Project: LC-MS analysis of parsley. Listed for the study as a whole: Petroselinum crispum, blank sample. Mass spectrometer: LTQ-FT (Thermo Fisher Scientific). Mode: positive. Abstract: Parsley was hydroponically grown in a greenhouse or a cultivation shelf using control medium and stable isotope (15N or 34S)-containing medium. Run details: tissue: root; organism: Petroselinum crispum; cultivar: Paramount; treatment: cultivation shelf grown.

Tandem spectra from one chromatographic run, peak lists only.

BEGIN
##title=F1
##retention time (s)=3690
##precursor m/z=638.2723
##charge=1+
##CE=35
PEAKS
  620.3360	100
  473.3157	58
  491.2925	50
  621.3688	26
  404.2584	17
  217.1208	16
  474.3044	12
  492.3339	12
  251.0631	11
  316.2427	10
  346.0858	8
  216.1239	6
  233.0710	5
  287.0261	5
END

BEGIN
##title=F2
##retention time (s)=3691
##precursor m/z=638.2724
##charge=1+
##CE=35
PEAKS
  620.4229	100
  473.3174	60
  491.2982	50
  404.3158	18
  217.0188	16
  251.1605	12
  316.2290	9
  346.2679	7
  287.1028	6
  602.3881	5
  215.9272	5
  576.5198	5
  233.1433	4
  273.0840	4
END

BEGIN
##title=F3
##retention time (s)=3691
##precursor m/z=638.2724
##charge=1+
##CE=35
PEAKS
  620.3646	100
  473.3009	63
  491.3064	55
  621.3612	33
  217.0967	20
  404.2813	18
  474.3279	14
  251.0865	13
  316.2534	10
  346.2074	9
  492.3230	9
  233.0618	8
  216.0092	6
  273.1572	6
END

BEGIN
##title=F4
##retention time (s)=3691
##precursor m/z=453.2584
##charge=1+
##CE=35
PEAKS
  436.3155	100
  437.3244	48
  405.2868	19
  406.3074	7
  438.2320	3
  404.2549	3
  159.1002	1
  275.2292	1
END

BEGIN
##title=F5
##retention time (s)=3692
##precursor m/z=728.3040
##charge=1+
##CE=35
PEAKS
  711.2520	100
  712.3867	45
  274.1251	21
  645.3912	20
  693.2337	15
  275.1375	9
  238.1696	8
  646.3787	8
  420.2658	8
  675.3247	7
  676.4837	7
  438.0526	7
  694.3409	6
  239.0992	5
END

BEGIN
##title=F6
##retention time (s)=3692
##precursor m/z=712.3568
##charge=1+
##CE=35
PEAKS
  695.4182	100
  584.1755	83
  694.7723	67
  680.2111	49
  681.1632	46
  551.4286	37
  597.3128	27
  440.3266	26
  690.9380	25
  565.5831	24
  668.3919	23
  533.2289	20
  598.4870	20
  638.1284	20
END

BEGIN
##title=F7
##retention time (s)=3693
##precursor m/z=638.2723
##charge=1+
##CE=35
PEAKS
  620.3641	100
  473.3303	61
  491.3265	51
  621.4362	26
  217.0348	18
  404.2071	18
  474.3536	14
  251.0724	13
  316.2390	12
  492.3440	11
  346.2503	7
  233.0320	7
  215.9941	6
  509.1332	6
END

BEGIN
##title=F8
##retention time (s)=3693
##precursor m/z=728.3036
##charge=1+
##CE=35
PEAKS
  711.3220	100
  712.3351	20
  645.2565	20
  274.1272	19
  693.2845	16
  675.3577	10
  275.2037	8
  420.2564	8
  238.0724	5
  438.1106	4
  419.2515	4
  256.0160	4
  437.1229	4
  694.2888	4
END

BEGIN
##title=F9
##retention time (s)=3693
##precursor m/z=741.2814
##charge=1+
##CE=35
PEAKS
  612.3218	100
  594.3624	34
  611.3209	22
  723.5313	9
  665.3151	7
  570.2549	6
  593.5421	6
  722.2805	4
  666.2645	4
  433.3765	3
  525.2241	3
  491.2382	3
  595.3332	2
  571.3199	2
END

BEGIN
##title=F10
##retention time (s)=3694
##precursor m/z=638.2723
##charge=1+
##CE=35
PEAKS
  621.3391	100
  474.3481	46
  492.3163	42
  622.3926	30
  217.0573	14
  473.2672	14
  493.3611	13
  475.3339	12
  491.2961	12
  405.2595	9
  251.0699	9
  346.0597	8
  218.1109	6
  317.2108	6
END

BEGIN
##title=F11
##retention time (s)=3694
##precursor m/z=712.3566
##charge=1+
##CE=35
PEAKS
  695.1419	100
  584.0822	92
  566.2744	67
  414.9399	27
  695.7966	26
  537.2222	25
  640.5566	23
  680.4675	23
  561.8492	22
  295.3469	21
  532.5062	20
  698.1661	20
  679.5690	20
  639.4439	19
END

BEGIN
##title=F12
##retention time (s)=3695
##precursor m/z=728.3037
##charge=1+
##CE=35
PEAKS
  711.3517	100
  712.2883	54
  274.0829	24
  645.3323	22
  693.2903	18
  675.2215	14
  275.1099	13
  694.3438	11
  710.7422	10
  646.3776	9
  420.2736	9
  238.0782	7
  676.4088	7
  438.0827	7
END

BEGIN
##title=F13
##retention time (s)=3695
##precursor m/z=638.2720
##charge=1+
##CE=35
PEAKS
  621.3455	100
  474.3264	53
  492.3330	45
  622.3168	32
  217.0932	17
  475.3145	16
  491.4568	14
  493.2739	13
  473.3418	13
  405.2996	11
  251.0763	9
  317.2557	7
  404.4705	7
  218.0245	6
END

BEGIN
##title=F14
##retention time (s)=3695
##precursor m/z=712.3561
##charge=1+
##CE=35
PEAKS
  695.1552	100
  584.2756	44
  681.1583	43
  655.7884	43
  703.6461	34
  689.9199	33
  571.4598	32
  552.4108	28
  273.1773	26
  666.6928	25
  319.2526	23
  696.3353	21
  551.2960	20
  669.4119	19
END

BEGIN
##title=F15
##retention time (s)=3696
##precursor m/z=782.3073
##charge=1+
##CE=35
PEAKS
  377.2585	100
  506.2661	93
  488.1765	70
  653.4537	64
  764.4084	42
  274.1696	22
  277.2333	18
  359.2517	16
  524.2285	9
  763.6000	9
  360.1884	8
  738.4506	7
  652.8458	6
  707.4181	5
END

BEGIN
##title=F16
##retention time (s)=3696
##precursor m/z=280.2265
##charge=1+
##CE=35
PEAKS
  197.1443	100
  83.8845	60
  262.2206	34
  179.1705	22
  123.0684	9
  109.0121	9
  95.0413	7
  96.9669	6
  99.9831	4
  126.0287	3
  263.2832	2
  82.0588	1
  234.1151	1
  238.3017	1
END

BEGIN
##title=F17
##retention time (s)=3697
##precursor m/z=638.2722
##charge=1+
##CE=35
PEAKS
  621.3465	100
  474.3063	49
  492.2716	41
  622.3597	28
  475.3710	15
  217.1197	14
  473.2523	13
  493.3920	12
  405.3600	11
  491.2595	9
  251.1310	8
  218.1291	7
  317.2239	6
  404.3203	6
END

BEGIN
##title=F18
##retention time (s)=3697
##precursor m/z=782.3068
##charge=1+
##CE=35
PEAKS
  377.2704	100
  506.2932	84
  488.2463	68
  653.4846	45
  764.4514	33
  274.1631	18
  277.2602	18
  359.1929	13
  652.8738	10
  763.7531	8
  360.2406	8
  302.2211	5
  524.2168	4
  707.3167	4
END

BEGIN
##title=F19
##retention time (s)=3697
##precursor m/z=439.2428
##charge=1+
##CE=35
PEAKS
  421.2970	100
  275.3026	3
  263.1377	1
  422.4148	1
END

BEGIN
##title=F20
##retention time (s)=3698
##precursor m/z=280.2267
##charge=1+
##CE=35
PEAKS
  197.1142	100
  84.0070	46
  262.1916	31
  179.1913	16
  108.9984	8
  123.0796	8
  95.0719	6
  83.0196	5
  97.0463	4
  203.1208	3
  99.9597	2
  126.0366	1
  263.2674	1
  115.1372	1
END

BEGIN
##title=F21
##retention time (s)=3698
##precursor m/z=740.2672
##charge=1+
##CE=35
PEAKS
  611.4024	100
  665.3377	42
  610.2773	41
  593.3053	33
  570.2943	28
  722.3927	24
  433.2725	22
  695.3806	18
  592.2554	15
  696.4737	13
  721.6495	12
  508.3386	11
  647.4012	11
  575.3436	6
END

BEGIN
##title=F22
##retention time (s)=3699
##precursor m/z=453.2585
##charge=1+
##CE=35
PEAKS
  435.3168	100
  404.1537	22
  436.2097	7
  275.1521	2
  158.9997	2
END

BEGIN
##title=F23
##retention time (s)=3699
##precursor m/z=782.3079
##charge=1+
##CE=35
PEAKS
  377.1385	100
  506.2434	81
  488.2101	69
  653.3232	55
  764.3717	31
  277.2563	20
  274.1176	19
  359.1508	12
  360.2120	6
  738.5203	5
  443.2928	5
  302.1904	4
  763.2606	3
  255.9720	3
END

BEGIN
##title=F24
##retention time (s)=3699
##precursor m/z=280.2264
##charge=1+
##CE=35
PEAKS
  197.1090	100
  83.9212	57
  262.2659	31
  179.1072	21
  109.0754	9
  123.0110	7
  95.0512	6
  203.1689	5
  82.8955	4
  97.0726	2
  221.1393	2
  100.0711	1
  125.9939	1
  249.1866	1
END

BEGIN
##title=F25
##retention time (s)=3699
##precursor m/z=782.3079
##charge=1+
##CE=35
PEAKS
  377.1836	100
  506.2101	86
  488.2495	65
  653.3894	44
  764.3870	32
  274.1122	21
  654.4238	18
  277.2453	17
  489.2972	16
  507.3463	16
  378.2765	14
  359.1777	13
  765.3863	12
  360.2081	8
END

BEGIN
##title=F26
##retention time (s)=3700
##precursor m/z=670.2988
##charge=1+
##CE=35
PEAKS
  652.3350	100
  419.3226	46
  401.2549	40
  234.0758	29
  216.1519	27
  378.2678	21
  273.0869	20
  275.1841	15
  316.2414	7
  373.3048	7
  332.2548	6
  634.6766	4
  577.3114	4
  633.9154	4
END

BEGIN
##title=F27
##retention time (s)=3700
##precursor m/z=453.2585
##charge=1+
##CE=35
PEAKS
  435.2965	100
  404.4423	13
  436.2556	7
  403.7517	6
  275.0842	2
  159.0703	1
END

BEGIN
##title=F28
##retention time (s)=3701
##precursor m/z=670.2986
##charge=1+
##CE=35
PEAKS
  652.3488	100
  419.2416	43
  401.2675	42
  234.0382	30
  216.1178	28
  273.1356	22
  378.3718	19
  275.2700	17
  316.2233	8
  373.2792	8
  634.3537	7
  241.2581	7
  298.2205	6
  215.1493	6
END

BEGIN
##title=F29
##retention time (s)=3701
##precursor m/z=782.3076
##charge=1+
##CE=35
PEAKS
  377.1818	100
  506.2020	96
  488.2227	66
  653.3547	58
  764.3995	33
  274.1085	19
  507.3436	18
  489.2791	17
  277.1462	17
  359.1594	15
  765.4059	14
  378.1784	13
  654.4984	13
  360.2332	6
END

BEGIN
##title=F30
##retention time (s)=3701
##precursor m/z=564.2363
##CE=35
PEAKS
  546.2219	100
  417.2847	54
  435.2668	29
  399.2580	20
  489.2670	14
  547.4307	10
  471.2982	9
  528.3813	6
  314.2309	5
  434.3495	5
  385.1805	5
  289.1820	4
  288.1589	3
  298.2991	3
END

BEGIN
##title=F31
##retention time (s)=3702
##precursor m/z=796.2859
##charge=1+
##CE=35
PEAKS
  667.3769	100
  592.3563	29
  649.2787	18
  778.3852	9
  721.3410	8
  564.3794	6
  574.3443	5
  489.2611	2
  732.2236	2
  473.3346	2
  546.4539	1
  291.1363	1
  499.2870	1
  580.2709	1
END

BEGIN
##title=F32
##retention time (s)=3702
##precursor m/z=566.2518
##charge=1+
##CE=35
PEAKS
  419.2797	100
  548.2786	31
  420.2868	27
  437.2050	17
  549.3199	12
  491.2828	7
  401.2149	7
  404.2866	6
  274.0783	4
  402.2567	4
  473.3638	4
  308.1837	4
  438.2296	3
  179.0335	3
END

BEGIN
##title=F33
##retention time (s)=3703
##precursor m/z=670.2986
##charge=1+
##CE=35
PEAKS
  652.5016	100
  419.2581	69
  401.2371	57
  234.0244	50
  216.1559	40
  378.1481	29
  275.1755	28
  651.8275	24
  273.2578	24
  316.3433	15
  332.1601	11
  241.1808	8
  373.3287	7
  634.3104	7
END

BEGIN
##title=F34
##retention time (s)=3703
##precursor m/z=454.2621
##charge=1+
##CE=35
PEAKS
  435.3613	100
  436.2746	45
  404.1856	22
  405.3490	7
  437.2523	3
  275.2245	2
  158.9892	1
END

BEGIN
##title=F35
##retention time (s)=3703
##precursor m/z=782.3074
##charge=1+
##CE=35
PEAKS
  377.2075	100
  506.2163	95
  488.2817	71
  653.3693	55
  764.3869	28
  507.2189	18
  277.2269	17
  274.1703	17
  654.4205	17
  489.3551	16
  359.1599	14
  378.2866	14
  765.4008	14
  360.1861	9
END

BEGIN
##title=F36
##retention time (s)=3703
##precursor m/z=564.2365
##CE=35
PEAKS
  546.3204	100
  417.2292	75
  547.4026	22
  435.2712	20
  489.3127	19
  545.5933	16
  399.2181	15
  434.4684	9
  385.2079	9
  288.1686	9
  471.2365	9
  314.2553	8
  528.3739	6
  289.2065	5
END

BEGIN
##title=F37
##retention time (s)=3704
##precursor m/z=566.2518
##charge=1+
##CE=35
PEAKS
  419.2246	100
  548.2208	32
  437.2871	11
  491.2991	10
  401.3113	7
  404.3694	5
  316.2932	4
  473.2372	4
  179.1057	3
  275.1682	3
  274.2120	2
  271.0219	2
  520.3112	2
  273.2211	2
END

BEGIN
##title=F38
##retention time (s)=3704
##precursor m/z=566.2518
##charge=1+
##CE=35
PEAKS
  419.2925	100
  420.2924	35
  548.3314	28
  437.1329	16
  549.2722	13
  491.3013	8
  401.3218	6
  404.3005	5
  492.2855	4
  274.1737	4
  438.2216	3
  473.3599	3
  402.3943	3
  179.0660	3
END

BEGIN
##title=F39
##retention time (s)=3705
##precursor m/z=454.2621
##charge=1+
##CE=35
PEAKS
  435.3053	100
  436.2612	40
  404.1897	19
  405.2939	6
  437.2730	2
  275.1778	2
  159.0455	1
END

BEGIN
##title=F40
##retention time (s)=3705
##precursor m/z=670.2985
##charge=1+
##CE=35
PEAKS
  652.3148	100
  419.2193	62
  401.2365	52
  653.4185	51
  234.0659	50
  216.0875	42
  378.3160	33
  273.1653	27
  275.1639	20
  420.3615	19
  402.3089	12
  241.1636	10
  332.2409	10
  215.1588	9
END

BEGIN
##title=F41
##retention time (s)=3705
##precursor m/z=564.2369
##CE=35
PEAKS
  546.3371	100
  417.2834	81
  435.3551	20
  547.3967	16
  489.2648	14
  545.5670	12
  399.2054	11
  434.5217	8
  288.1177	8
  385.2540	7
  528.3404	7
  471.2474	7
  289.1924	6
  314.2215	5
END

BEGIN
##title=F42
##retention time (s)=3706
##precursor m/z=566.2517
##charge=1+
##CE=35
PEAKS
  419.2522	100
  548.2224	33
  437.1352	12
  491.2506	9
  401.2877	6
  404.2770	5
  316.3085	4
  473.3848	3
  275.2054	3
  274.1204	2
  179.0393	2
  273.2014	2
  334.2591	2
  530.4003	2
END

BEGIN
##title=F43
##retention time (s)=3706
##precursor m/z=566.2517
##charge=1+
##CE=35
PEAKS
  419.2795	100
  548.3334	31
  420.3679	27
  437.1204	16
  549.4035	9
  491.2990	8
  401.3167	6
  404.3041	4
  316.2191	4
  179.0142	3
  473.3110	3
  274.1805	3
  492.3826	3
  275.2770	3
END

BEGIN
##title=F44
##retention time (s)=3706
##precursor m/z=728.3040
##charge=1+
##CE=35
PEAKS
  710.2321	100
  274.0716	24
  644.4355	23
  692.2567	16
  674.4051	11
  437.0120	10
  419.3270	9
  238.1114	7
  401.4046	6
  256.0349	5
  418.4312	4
  275.2491	3
  643.8072	2
  598.3715	2
END

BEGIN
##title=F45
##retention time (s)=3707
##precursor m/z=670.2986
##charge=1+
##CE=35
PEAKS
  652.3655	100
  419.2486	59
  234.1382	51
  216.0534	42
  653.4639	38
  401.2599	38
  378.3277	28
  273.1942	25
  275.2574	18
  420.3159	13
  316.2637	13
  402.3158	9
  332.1906	8
  298.2120	8
END

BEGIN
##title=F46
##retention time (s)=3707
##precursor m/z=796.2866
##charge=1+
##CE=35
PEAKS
  667.3162	100
  592.3461	20
  649.3766	19
  778.4001	5
  564.1918	4
  574.2912	4
  721.3124	3
  291.2293	2
  575.3687	2
  777.6930	1
  546.1573	1
END

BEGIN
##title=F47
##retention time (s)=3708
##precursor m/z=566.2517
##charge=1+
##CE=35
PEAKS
  419.2336	100
  548.3550	30
  437.2780	10
  491.3923	9
  401.2506	7
  404.3060	5
  547.6915	5
  316.2333	4
  473.2828	4
  273.1711	3
  179.0229	2
  274.1346	2
  275.2566	2
  334.2496	2
END

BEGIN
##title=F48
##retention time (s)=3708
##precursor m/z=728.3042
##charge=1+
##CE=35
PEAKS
  710.2559	100
  274.1092	24
  644.3337	22
  692.2504	18
  674.3613	15
  419.2891	13
  437.1314	9
  237.9931	8
  401.2654	4
  256.0263	4
  598.4579	3
  273.1196	3
  418.1641	3
  352.3171	2
END

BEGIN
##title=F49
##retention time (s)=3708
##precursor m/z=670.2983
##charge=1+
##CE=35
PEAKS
  652.3197	100
  419.2424	55
  401.2406	45
  234.1432	43
  216.1257	39
  653.3514	29
  378.2049	27
  273.1661	26
  275.2480	25
  402.3246	14
  420.3636	13
  316.2192	9
  241.2222	9
  332.2484	8
END

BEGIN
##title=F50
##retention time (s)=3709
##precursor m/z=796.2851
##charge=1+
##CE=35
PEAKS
  667.3599	100
  592.2416	17
  649.3708	15
  778.5403	7
  564.2736	4
  721.3205	3
  777.8755	3
  574.2213	2
  648.7016	2
  523.2918	1
  703.3571	1
  764.0116	1
END

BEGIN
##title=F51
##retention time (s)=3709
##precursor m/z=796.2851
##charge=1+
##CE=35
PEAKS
  651.3792	100
  669.2980	85
  668.3436	28
  576.2182	16
  650.7462	15
  780.4936	15
  723.3245	14
  594.3965	10
  667.3038	6
  593.5058	5
  779.7341	4
  705.2522	3
  652.2078	3
  491.4377	3
END

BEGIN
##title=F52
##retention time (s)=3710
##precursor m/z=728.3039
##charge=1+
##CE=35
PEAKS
  710.3477	100
  644.3594	25
  274.0525	24
  692.4206	17
  674.3499	13
  419.2791	11
  437.1284	9
  238.1353	9
  401.2516	8
  256.1699	4
  272.9924	4
  691.6601	4
  418.1505	3
  709.7055	3
END

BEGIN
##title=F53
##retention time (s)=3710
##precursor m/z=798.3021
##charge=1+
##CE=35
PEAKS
  651.3372	100
  669.4553	57
  668.5569	17
  576.2556	12
  723.3467	10
  594.4116	10
  780.3508	7
  667.7154	5
  779.4772	2
  566.3165	2
  722.5228	2
  491.4810	2
  705.4368	2
  652.2197	2
END

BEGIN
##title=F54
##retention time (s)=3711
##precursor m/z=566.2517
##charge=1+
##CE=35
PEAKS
  421.3461	100
  550.3892	56
  420.3126	43
  419.3319	17
  549.5414	15
  439.1523	12
  493.3552	10
  403.3369	9
  438.1738	8
  475.3346	7
  406.3524	7
  318.2676	6
  402.2821	5
  275.2061	4
END

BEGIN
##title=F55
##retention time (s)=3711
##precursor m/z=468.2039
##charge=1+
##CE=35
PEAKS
  261.1803	100
  450.2953	21
  424.2125	7
  233.2531	4
  243.1996	4
  449.3625	4
  295.0992	2
  406.1355	2
  263.2958	2
  318.1206	2
  367.2952	2
  279.1566	1
  163.1078	1
  459.8592	1
END

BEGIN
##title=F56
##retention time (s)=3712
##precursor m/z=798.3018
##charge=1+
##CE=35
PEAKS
  651.3449	100
  669.2480	57
  576.3513	14
  723.3556	11
  594.3580	7
  780.3941	7
  652.3643	2
  667.4782	2
  705.2593	2
  548.4383	1
  566.4255	1
  491.3075	1
END

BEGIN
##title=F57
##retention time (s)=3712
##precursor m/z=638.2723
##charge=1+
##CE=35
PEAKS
  620.3401	100
  473.3219	62
  491.3289	58
  217.1288	18
  404.3054	15
  251.1006	12
  316.3030	10
  619.7193	9
  576.4512	7
  232.9398	6
  273.1611	5
  216.0660	5
  602.2444	5
  346.2229	5
END

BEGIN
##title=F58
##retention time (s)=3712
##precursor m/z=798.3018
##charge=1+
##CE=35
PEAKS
  651.3941	100
  669.2968	50
  652.3635	28
  670.3151	11
  576.3030	10
  723.3106	9
  780.4009	7
  594.2610	6
  577.3412	4
  724.3322	3
  781.3837	2
  595.3297	1
  705.3252	1
END

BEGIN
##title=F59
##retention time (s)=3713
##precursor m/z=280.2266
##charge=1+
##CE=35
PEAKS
  198.2162	100
  83.9786	72
  197.1716	56
  180.1209	20
  84.9996	20
  263.3064	20
  179.1918	16
  94.9732	9
  123.1026	9
  109.0774	8
  100.0734	7
  126.1051	7
  97.0528	5
  95.9764	5
END

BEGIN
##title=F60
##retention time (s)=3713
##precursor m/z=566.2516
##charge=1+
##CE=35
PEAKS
  421.3552	100
  550.3053	86
  420.2972	56
  549.3255	31
  419.2959	22
  403.2768	18
  402.2822	12
  493.3129	12
  406.3813	11
  475.3949	11
  439.2542	10
  277.1942	9
  474.4446	7
  401.3136	7
END

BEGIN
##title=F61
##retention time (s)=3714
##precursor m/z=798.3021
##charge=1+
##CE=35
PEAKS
  651.3663	100
  669.3171	50
  652.3732	29
  670.3239	11
  576.3370	11
  723.3386	10
  780.3906	7
  594.3040	5
  577.3055	4
  724.4301	3
  781.4379	3
  705.3596	2
  595.3160	1
END

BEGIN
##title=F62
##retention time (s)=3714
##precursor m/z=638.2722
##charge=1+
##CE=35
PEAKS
  620.2894	100
  473.3158	66
  491.2719	57
  404.2369	18
  217.1348	12
  251.1198	12
  316.2461	9
  346.2260	7
  576.4970	6
  602.1672	5
  273.1307	5
  287.1895	4
  445.3378	4
  216.0197	3
END

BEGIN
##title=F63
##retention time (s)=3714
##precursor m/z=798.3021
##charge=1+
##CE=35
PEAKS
  652.4599	100
  670.3672	54
  653.4200	38
  651.6378	33
  671.3340	16
  724.2636	12
  577.3651	11
  669.3498	9
  781.4308	9
  578.2988	5
  595.3094	5
  725.4235	4
  782.4532	4
  576.3557	3
END

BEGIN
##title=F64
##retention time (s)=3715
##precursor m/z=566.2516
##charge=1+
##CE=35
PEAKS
  550.2798	100
  421.3839	59
  549.2501	40
  420.2873	39
  403.2778	17
  475.4152	16
  419.2791	15
  402.2471	13
  406.3581	13
  405.4341	11
  274.1525	10
  439.2499	9
  275.1483	9
  493.2639	8
END

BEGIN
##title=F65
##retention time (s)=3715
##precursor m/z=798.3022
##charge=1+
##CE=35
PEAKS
  651.4015	100
  669.3026	44
  652.3389	26
  670.3251	11
  576.3301	10
  723.3182	9
  780.4000	6
  594.2883	4
  577.2770	4
  724.3953	3
  781.3784	2
  705.3196	2
  595.2341	1
END

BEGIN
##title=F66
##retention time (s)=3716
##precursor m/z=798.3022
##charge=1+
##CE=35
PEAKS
  652.4114	100
  670.3547	51
  653.3518	41
  651.5417	25
  671.3379	17
  724.3192	13
  577.3583	11
  669.3219	9
  781.4108	7
  578.3270	6
  782.4914	4
  595.3458	4
  725.2991	4
  576.3663	3
END

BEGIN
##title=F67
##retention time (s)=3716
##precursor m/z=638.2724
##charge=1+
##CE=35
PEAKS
  620.2589	100
  473.4564	55
  491.3393	54
  404.2620	16
  217.0758	16
  251.0070	10
  316.2496	9
  273.2002	9
  233.1012	9
  472.8047	8
  576.4506	6
  216.1102	6
  346.0817	6
  574.1472	4
END

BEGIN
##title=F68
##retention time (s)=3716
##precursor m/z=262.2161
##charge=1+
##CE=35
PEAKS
  83.9858	100
  206.1958	70
  234.2369	48
  136.0692	20
  244.2877	20
  123.8498	18
  233.1707	17
  150.1509	15
  95.9223	13
  218.1869	12
  122.0488	10
  220.2676	9
  164.0156	9
  95.0008	7
END

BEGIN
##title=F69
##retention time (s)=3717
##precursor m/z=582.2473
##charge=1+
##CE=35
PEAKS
  563.3485	100
  564.3553	68
  435.1896	18
  507.3397	17
  565.4656	6
  453.1134	5
  489.3838	4
  546.2768	4
  275.0510	4
  306.1520	3
  404.3287	3
  323.9713	2
  479.3665	2
  417.2086	2
END

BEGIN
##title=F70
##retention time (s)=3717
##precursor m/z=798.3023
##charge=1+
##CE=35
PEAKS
  652.3917	100
  670.3446	50
  653.3700	32
  651.3970	19
  671.3443	13
  724.3672	11
  669.3126	10
  577.3665	9
  781.3950	7
  595.3170	5
  578.3091	4
  576.3549	3
  782.3956	3
  725.4221	3
END

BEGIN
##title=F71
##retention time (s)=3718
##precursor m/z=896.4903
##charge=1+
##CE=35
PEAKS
  878.2996	100
  879.9431	67
  877.2888	60
  863.6448	48
  593.5071	42
  576.3466	41
  675.1199	41
  672.3364	39
  564.3987	38
  853.2276	35
  720.4941	30
  767.8218	28
  491.0406	26
  767.1768	25
END

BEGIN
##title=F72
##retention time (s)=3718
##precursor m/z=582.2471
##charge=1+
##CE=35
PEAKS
  563.3762	100
  564.3312	45
  507.3975	24
  435.1818	16
  453.2648	6
  489.3032	4
  546.1562	4
  565.2348	3
  404.2017	3
  436.1213	2
  350.2931	1
  275.1071	1
  324.0085	1
  479.3681	1
END

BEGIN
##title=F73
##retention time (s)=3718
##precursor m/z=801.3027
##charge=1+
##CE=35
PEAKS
  653.2738	100
  671.3748	39
  654.3517	19
  725.3298	9
  578.3492	9
  670.6414	8
  672.2936	8
  782.3675	7
  651.5527	6
  596.3151	4
  579.2665	2
  577.3484	2
  669.5097	2
  726.3649	2
END

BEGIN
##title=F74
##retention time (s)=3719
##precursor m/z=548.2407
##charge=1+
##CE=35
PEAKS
  473.2514	100
  404.2372	95
  401.2535	69
  215.0198	65
  530.3426	64
  419.2496	35
  256.1472	30
  502.3643	30
  445.2761	28
  504.2985	27
  181.0855	26
  275.2379	20
  290.1321	19
  520.4564	16
END

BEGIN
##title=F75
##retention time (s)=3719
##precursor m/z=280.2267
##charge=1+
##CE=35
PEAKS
  197.2003	100
  83.8874	57
  262.2006	28
  179.1150	19
  108.9824	8
  95.0351	6
  123.1215	5
  97.0558	4
  126.0640	2
  100.0558	2
  80.9823	1
END

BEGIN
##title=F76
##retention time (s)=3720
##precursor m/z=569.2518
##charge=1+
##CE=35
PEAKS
  551.3048	100
  550.2387	87
  404.3185	20
  403.2542	17
  421.4705	17
  422.3808	17
  406.2686	17
  275.1293	15
  476.3920	11
  475.3334	11
  407.2263	11
  318.3069	9
  274.1448	9
  405.3541	8
END

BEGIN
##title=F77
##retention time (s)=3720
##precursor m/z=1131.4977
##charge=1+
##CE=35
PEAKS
  1078.3450	100
  912.5208	99
  1113.0931	68
  1002.6174	63
  695.4600	57
  1066.9460	52
  514.1520	50
  823.9271	49
  751.6113	46
  1018.0354	43
  834.5648	34
  591.1963	27
END

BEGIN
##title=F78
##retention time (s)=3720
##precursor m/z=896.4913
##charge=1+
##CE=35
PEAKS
  836.2624	100
  849.8113	84
  859.2447	49
  856.4884	48
  860.3367	42
  813.0678	41
  878.6415	41
  600.4521	39
  821.1500	37
  749.1870	35
  804.0817	34
  720.9169	30
  793.4571	25
  742.9785	23
END

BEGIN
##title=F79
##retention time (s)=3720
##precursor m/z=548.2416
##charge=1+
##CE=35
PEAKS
  404.2816	100
  401.2306	84
  473.2526	81
  530.2340	67
  419.3303	36
  215.0512	33
  445.3074	31
  502.3625	29
  504.3849	26
  491.3403	24
  520.3088	24
  256.1685	19
  275.2275	14
  181.1037	14
END

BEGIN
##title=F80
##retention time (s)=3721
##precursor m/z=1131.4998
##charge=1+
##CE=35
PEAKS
  1016.3179	100
  822.4821	55
  1112.8866	45
  838.5040	43
  339.0472	35
  1019.3624	28
  1086.8832	28
END

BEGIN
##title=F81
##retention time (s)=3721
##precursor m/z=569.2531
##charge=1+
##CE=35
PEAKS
  550.2606	100
  551.3170	61
  421.3084	23
  403.2527	18
  406.2775	14
  422.3589	13
  475.3176	12
  275.1769	11
  404.3203	10
  476.2659	9
  318.1845	8
  420.4563	8
  274.1885	8
  402.4758	7
END

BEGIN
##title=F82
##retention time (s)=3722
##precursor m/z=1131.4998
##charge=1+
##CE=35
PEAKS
  566.1781	100
  1114.9731	58
  1002.6050	45
  889.5062	20
  440.2919	19
  967.2430	18
  623.3208	18
  548.4796	17
  1113.6545	17
  831.5900	16
  839.6378	14
  770.1117	13
  983.6997	12
  841.5023	11
END

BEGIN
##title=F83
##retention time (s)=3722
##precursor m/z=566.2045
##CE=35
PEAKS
  548.3107	100
  401.2726	29
  419.3406	27
  404.2125	20
  473.4109	15
  316.2253	12
  273.1746	11
  275.2194	10
  179.0630	9
  274.1690	7
  437.1149	5
  215.1149	4
  386.2869	4
  504.3869	4
END

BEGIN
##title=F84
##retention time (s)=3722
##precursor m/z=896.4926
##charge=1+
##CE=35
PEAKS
  878.4568	100
  773.1742	91
  563.3197	79
  584.2969	77
  845.9576	74
  520.2201	71
  722.9501	64
  821.3879	48
  561.4993	44
  863.3682	44
  521.8760	42
  570.1509	42
  834.1151	40
  841.5917	35
END

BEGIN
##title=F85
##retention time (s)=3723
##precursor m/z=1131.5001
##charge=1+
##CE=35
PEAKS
  1094.8933	100
  788.7087	84
  1001.5667	76
  967.7271	70
  388.2549	48
  872.5950	29
  978.5469	26
END

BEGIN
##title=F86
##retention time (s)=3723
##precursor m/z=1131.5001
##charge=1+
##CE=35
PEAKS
  566.3830	100
  1102.9448	11
  548.3975	10
  1003.7329	7
  565.6780	6
  1002.7312	6
  719.7568	5
  473.1224	4
  814.0444	4
  895.7419	4
  781.6259	3
  969.7014	3
  549.2520	3
  437.2140	3
END

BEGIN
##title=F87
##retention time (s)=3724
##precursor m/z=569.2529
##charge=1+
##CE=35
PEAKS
  550.2787	100
  551.3898	34
  403.2969	20
  421.2941	19
  406.3004	17
  475.2915	15
  275.1838	13
  404.2816	8
  402.2614	8
  277.1881	8
  318.2644	8
  274.1508	7
  420.4991	7
  422.3132	6
END

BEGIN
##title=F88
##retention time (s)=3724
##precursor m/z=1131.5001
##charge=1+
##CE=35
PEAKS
  567.3007	100
  566.1952	88
  1114.4890	13
  1003.5099	13
  965.7014	10
  770.5114	10
  549.3937	8
  419.6978	6
  1099.6812	5
  548.4449	4
  944.3689	4
  884.6681	4
  756.4634	4
  737.6810	4
END

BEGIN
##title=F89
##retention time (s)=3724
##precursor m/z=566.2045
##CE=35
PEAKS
  548.2898	100
  401.2578	30
  419.3401	29
  404.3282	20
  473.3717	16
  316.2767	11
  275.2391	11
  273.1511	10
  178.9725	8
  274.1676	8
  233.1198	7
  241.1857	5
  504.3043	5
  530.2865	5
END

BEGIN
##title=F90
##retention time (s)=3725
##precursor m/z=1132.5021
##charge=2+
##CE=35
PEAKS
  566.1608	100
  504.1722	22
  1003.5366	22
  873.2913	21
  1002.8376	16
  822.2339	13
  1113.5613	13
  898.4105	13
  830.5958	11
  1097.2625	10
  909.9008	7
END

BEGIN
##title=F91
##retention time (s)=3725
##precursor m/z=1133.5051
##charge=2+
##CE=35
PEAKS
  566.2281	100
  567.3057	100
  1114.6354	14
  548.3038	13
  549.3115	7
  1003.7279	4
  419.2792	4
  401.3192	4
  1088.6801	3
  660.6813	2
  512.8626	2
  771.6255	2
  1070.8755	2
  325.4912	2
END
